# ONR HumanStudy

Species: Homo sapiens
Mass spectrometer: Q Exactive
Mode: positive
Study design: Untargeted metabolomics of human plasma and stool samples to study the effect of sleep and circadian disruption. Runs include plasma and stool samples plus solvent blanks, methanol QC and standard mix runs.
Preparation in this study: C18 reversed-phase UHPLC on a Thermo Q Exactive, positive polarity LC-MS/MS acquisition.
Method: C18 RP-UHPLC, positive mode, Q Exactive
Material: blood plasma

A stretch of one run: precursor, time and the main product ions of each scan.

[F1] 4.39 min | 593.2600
strong (>30%): 180.1019
medium (5-30%): 124.0755 229.9635 303.1695 454.2618 472.2739 473.2753 552.2331
weak (<5%): 184.0758 305.1894 428.2931 455.2741 553.2447 570.2505

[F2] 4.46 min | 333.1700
strong (>30%): 287.1157 333.1666
medium (5-30%): 243.1261 269.1055 288.1207 305.1308
weak (<5%): 81.0704 95.0861 261.1408 270.1105 277.1090 291.1232 292.1259 310.1355

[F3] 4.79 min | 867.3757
strong (>30%): 437.1933 453.1797
medium (5-30%): 438.1964 454.1704 455.1772
weak (<5%): 184.0759 437.1377

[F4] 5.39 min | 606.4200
strong (>30%): 184.0733
medium (5-30%): 86.0963 606.4255
weak (<5%): 104.1069 124.9998 185.0769

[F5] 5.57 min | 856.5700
strong (>30%): 184.0733
medium (5-30%): 86.0964 146.9817 185.0769
weak (<5%): 60.0811 124.9998 673.5145 674.5164

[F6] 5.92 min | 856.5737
strong (>30%): 86.0963 146.9818 184.0734
medium (5-30%): 185.0791 673.5244
weak (<5%): 57.0707 81.0705 91.9288 95.0859 125.0007 674.5286

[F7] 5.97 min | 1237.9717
strong (>30%): 361.2320 641.4726
medium (5-30%): 339.2510 362.2350 619.4914 642.4762
weak (<5%): 146.9833 325.2159 361.1906 620.5040

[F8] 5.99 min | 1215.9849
strong (>30%): 339.2498 619.4897 620.4934
medium (5-30%): 86.0964 146.9819 340.2596 621.5057
weak (<5%): 95.0858 184.0753 361.2365 641.4858 763.5027 1104.4957

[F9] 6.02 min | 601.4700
strong (>30%): 601.4729
weak (<5%): 81.0704 97.1021 182.7782 236.0068 241.0089 314.3156 378.2580 534.1156

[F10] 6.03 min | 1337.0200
strong (>30%): 146.9817 184.0733
medium (5-30%): 86.0973 185.0778
weak (<5%): 81.0705 184.0505 597.4979 780.5659

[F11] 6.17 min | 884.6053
strong (>30%): 184.0737 347.0951 365.1050 884.6047
medium (5-30%): 86.0969 146.9827 185.0437 203.0545 305.0877 348.1027 474.9400 490.8225 722.5637 729.5931

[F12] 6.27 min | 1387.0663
strong (>30%): 86.0964 146.9818 184.0733
weak (<5%): 71.0737 81.0705 85.1017 87.1006 95.0860 168.9846 437.9156 481.0158 523.1773 624.5120 808.6003

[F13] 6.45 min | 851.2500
strong (>30%): 86.0964 146.9818 184.0733
medium (5-30%): 91.0580 185.0786 299.0643 355.0750 356.0746
weak (<5%): 87.0449 87.0998 214.9761 285.0108 576.0143 669.4985

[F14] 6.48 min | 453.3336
strong (>30%): 187.0366
medium (5-30%): 188.0406 453.3349

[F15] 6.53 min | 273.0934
strong (>30%): 273.0937
weak (<5%): 88.0761 88.9591 110.0593 123.0867

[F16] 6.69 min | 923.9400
strong (>30%): 494.5660 495.5694
medium (5-30%): 146.9832 430.3868
weak (<5%): 86.0969 386.8268 500.3013 651.9518 906.0368

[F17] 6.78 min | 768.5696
strong (>30%): 184.0733
medium (5-30%): 86.0964 146.9816 185.0769
weak (<5%): 57.0703 60.0812 71.0857 124.9999

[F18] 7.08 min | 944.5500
strong (>30%): 86.0964 146.9818
medium (5-30%): 236.2388 262.2565 264.2721
weak (<5%): 67.0549 78.9483 81.0706 95.0862 184.0745 263.2598 454.0392 717.0289 717.1435

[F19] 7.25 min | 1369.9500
strong (>30%): 439.2031 495.2658 496.2689 551.3287 607.3903 663.4527 664.4567
medium (5-30%): 57.0703 383.1397 440.2060 497.2726 552.3312 608.3943 665.4590

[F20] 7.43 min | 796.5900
strong (>30%): 184.0733
medium (5-30%): 86.0963 146.9817 185.0767
weak (<5%): 124.9998 162.9555

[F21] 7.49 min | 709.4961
strong (>30%): 641.5108 642.5090
medium (5-30%): 90.9773 184.0753 283.8294 451.4450
weak (<5%): 93.0497 117.9099

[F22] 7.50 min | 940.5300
strong (>30%): 86.0964 146.9816
medium (5-30%): 621.4810 622.4938 804.5569
weak (<5%): 57.0705 81.0704 109.1018 184.0755 195.9748 458.0797 623.5090 681.8109 745.4890

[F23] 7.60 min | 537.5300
strong (>30%): 281.2943 282.2778
medium (5-30%): 283.2813 299.3046
weak (<5%): 282.2352 300.3073

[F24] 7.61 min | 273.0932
strong (>30%): 273.0937
weak (<5%): 87.0448 150.1043

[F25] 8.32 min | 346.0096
strong (>30%): 112.0995 302.0238
medium (5-30%): 70.0659 129.1232 133.0774 172.0306 186.0475 217.0292 218.8376 233.8963 243.0091 322.8683
